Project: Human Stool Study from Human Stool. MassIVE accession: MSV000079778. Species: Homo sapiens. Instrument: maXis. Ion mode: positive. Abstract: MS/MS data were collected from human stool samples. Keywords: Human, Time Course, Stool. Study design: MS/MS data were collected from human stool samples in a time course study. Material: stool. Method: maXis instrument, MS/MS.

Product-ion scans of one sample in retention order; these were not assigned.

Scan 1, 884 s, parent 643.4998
mz | 161.081 | 164.126 | 230.061 | 347.219 | 349.233 | 500.952 | 573.432 | 631.959 | 641.482 | 643.506
RelativeIntensity | 10 | 13 | 11 | 10 | 18 | 11 | 10 | 10 | 23 | 100

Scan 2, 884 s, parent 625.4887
mz | 208.115 | 261.151 | 275.168 | 316.244 | 332.235 | 333.237 | 622.044 | 623.383 | 623.474 | 625.490
RelativeIntensity | 11 | 26 | 19 | 16 | 29 | 12 | 12 | 24 | 45 | 100

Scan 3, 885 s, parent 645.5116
mz | 144.098 | 185.008 | 287.115 | 327.238 | 349.234 | 351.257 | 364.279 | 409.267 | 643.499 | 645.521
RelativeIntensity | 9 | 10 | 9 | 10 | 11 | 13 | 9 | 9 | 58 | 100

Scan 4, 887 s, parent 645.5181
mz | 248.144 | 256.161 | 321.239 | 349.233 | 351.117 | 553.241 | 643.495 | 643.612 | 643.651 | 645.514
RelativeIntensity | 9 | 11 | 9 | 10 | 8 | 9 | 49 | 11 | 9 | 100

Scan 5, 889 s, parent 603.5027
mz | 123.116 | 133.092 | 159.121 | 181.025 | 291.296 | 321.240 | 321.781 | 322.244 | 375.321 | 603.502
RelativeIntensity | 7 | 7 | 10 | 8 | 8 | 88 | 7 | 32 | 7 | 100

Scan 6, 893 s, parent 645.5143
mz | 121.107 | 211.157 | 349.235 | 351.250 | 411.687 | 435.300 | 642.480 | 643.499 | 643.930 | 645.518
RelativeIntensity | 5 | 5 | 8 | 6 | 5 | 5 | 5 | 20 | 5 | 100

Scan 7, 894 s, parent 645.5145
mz | 249.114 | 296.247 | 349.239 | 350.263 | 351.258 | 365.186 | 423.095 | 473.369 | 643.503 | 645.514
RelativeIntensity | 6 | 8 | 14 | 7 | 10 | 8 | 7 | 6 | 24 | 100

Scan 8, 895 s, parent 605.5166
mz | 182.905 | 308.207 | 321.247 | 323.259 | 324.243 | 324.269 | 585.477 | 603.495 | 603.775 | 605.521
RelativeIntensity | 11 | 12 | 33 | 35 | 14 | 25 | 13 | 43 | 12 | 100

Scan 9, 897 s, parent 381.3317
mz | 73.084 | 91.897 | 149.107 | 186.122 | 187.124 | 199.123 | 211.123 | 288.120 | 379.226 | 381.333
RelativeIntensity | 12 | 12 | 13 | 22 | 20 | 22 | 22 | 13 | 12 | 100

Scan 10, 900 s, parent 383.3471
mz | 151.043 | 174.110 | 186.116 | 187.125 | 188.131 | 199.126 | 200.132 | 213.139 | 307.931 | 383.346
RelativeIntensity | 5 | 9 | 10 | 62 | 10 | 10 | 8 | 9 | 6 | 100

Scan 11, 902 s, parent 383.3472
mz | 187.125 | 188.127 | 197.121 | 199.126 | 212.129 | 368.327 | 381.292 | 381.330 | 381.392 | 383.348
RelativeIntensity | 49 | 18 | 11 | 14 | 11 | 18 | 13 | 11 | 11 | 100

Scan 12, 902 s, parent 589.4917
mz | 181.018 | 181.963 | 205.158 | 264.301 | 277.219 | 293.210 | 321.241 | 322.243 | 417.379 | 589.489
RelativeIntensity | 8 | 8 | 8 | 8 | 10 | 27 | 65 | 13 | 8 | 100

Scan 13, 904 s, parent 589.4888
mz | 264.274 | 293.210 | 294.212 | 321.242 | 322.250 | 333.228 | 356.371 | 586.301 | 587.533 | 589.487
RelativeIntensity | 7 | 56 | 13 | 35 | 11 | 6 | 6 | 6 | 7 | 100

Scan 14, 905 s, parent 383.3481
mz | 174.116 | 186.118 | 187.125 | 188.128 | 199.126 | 200.132 | 213.141 | 368.323 | 369.326 | 383.347
RelativeIntensity | 4 | 8 | 72 | 8 | 4 | 2 | 4 | 12 | 2 | 100

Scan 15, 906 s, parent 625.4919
mz | 237.145 | 333.259 | 339.103 | 408.255 | 581.249 | 582.745 | 622.056 | 623.384 | 623.448 | 625.490
RelativeIntensity | 13 | 20 | 13 | 14 | 14 | 15 | 14 | 45 | 14 | 100

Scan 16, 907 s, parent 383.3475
mz | 174.117 | 186.117 | 187.126 | 188.128 | 199.125 | 200.133 | 213.140 | 368.323 | 369.324 | 383.348
RelativeIntensity | 3 | 4 | 83 | 13 | 4 | 4 | 5 | 10 | 3 | 100

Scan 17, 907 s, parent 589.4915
mz | 117.962 | 132.088 | 193.120 | 293.210 | 295.229 | 321.247 | 323.257 | 439.179 | 515.916 | 589.483
RelativeIntensity | 15 | 15 | 15 | 52 | 40 | 29 | 32 | 17 | 16 | 100

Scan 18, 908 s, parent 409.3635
mz | 134.092 | 183.204 | 187.123 | 188.125 | 199.123 | 213.147 | 236.056 | 363.226 | 394.328 | 409.365
RelativeIntensity | 9 | 9 | 45 | 12 | 12 | 9 | 9 | 9 | 11 | 100

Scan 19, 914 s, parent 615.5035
mz | 107.087 | 213.125 | 289.248 | 319.227 | 321.243 | 333.235 | 495.373 | 549.531 | 613.351 | 615.500
RelativeIntensity | 12 | 13 | 14 | 16 | 76 | 13 | 13 | 13 | 15 | 100

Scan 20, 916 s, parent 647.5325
mz | 140.021 | 213.947 | 275.194 | 309.153 | 351.255 | 365.205 | 385.241 | 486.319 | 645.508 | 647.528
RelativeIntensity | 12 | 11 | 10 | 10 | 34 | 13 | 12 | 10 | 30 | 100

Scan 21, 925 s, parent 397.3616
mz | 153.003 | 174.116 | 175.120 | 184.994 | 187.041 | 187.127 | 315.172 | 340.292 | 382.339 | 397.363
RelativeIntensity | 8 | 9 | 8 | 9 | 8 | 55 | 7 | 8 | 12 | 100

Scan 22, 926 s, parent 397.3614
mz | 186.110 | 187.124 | 188.131 | 199.127 | 200.135 | 201.137 | 213.139 | 379.315 | 382.333 | 397.362
RelativeIntensity | 8 | 55 | 8 | 5 | 7 | 7 | 16 | 9 | 6 | 100

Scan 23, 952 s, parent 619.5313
mz | 185.025 | 306.288 | 319.256 | 321.241 | 322.243 | 323.257 | 324.262 | 617.513 | 617.600 | 619.531
RelativeIntensity | 2 | 2 | 2 | 12 | 5 | 40 | 10 | 10 | 4 | 100

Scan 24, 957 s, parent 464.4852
mz | 140.983 | 170.188 | 171.050 | 176.979 | 217.118 | 279.096 | 285.710 | 343.216 | 405.740 | 464.485
RelativeIntensity | 10 | 12 | 12 | 10 | 12 | 10 | 12 | 12 | 15 | 100

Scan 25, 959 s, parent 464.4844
mz | 77.101 | 132.098 | 174.985 | 182.183 | 228.063 | 295.092 | 348.356 | 446.484 | 462.910 | 464.485
RelativeIntensity | 18 | 9 | 8 | 9 | 9 | 9 | 8 | 8 | 9 | 100

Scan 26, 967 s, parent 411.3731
mz | 169.044 | 172.105 | 174.115 | 187.123 | 188.127 | 213.136 | 345.238 | 349.315 | 396.354 | 411.374
RelativeIntensity | 5 | 5 | 5 | 52 | 14 | 6 | 9 | 9 | 9 | 100

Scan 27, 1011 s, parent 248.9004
mz | 97.969 | 113.962 | 115.959 | 131.975 | 133.969 | 165.912 | 170.935 | 180.937 | 196.934 | 206.909
RelativeIntensity | 13 | 32 | 100 | 12 | 45 | 14 | 13 | 12 | 13 | 15

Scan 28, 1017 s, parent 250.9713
mz | 113.962 | 115.960 | 117.961 | 133.969 | 137.967 | 156.058 | 170.915 | 185.938 | 193.924 | 198.930
RelativeIntensity | 20 | 100 | 13 | 48 | 19 | 12 | 14 | 16 | 17 | 13
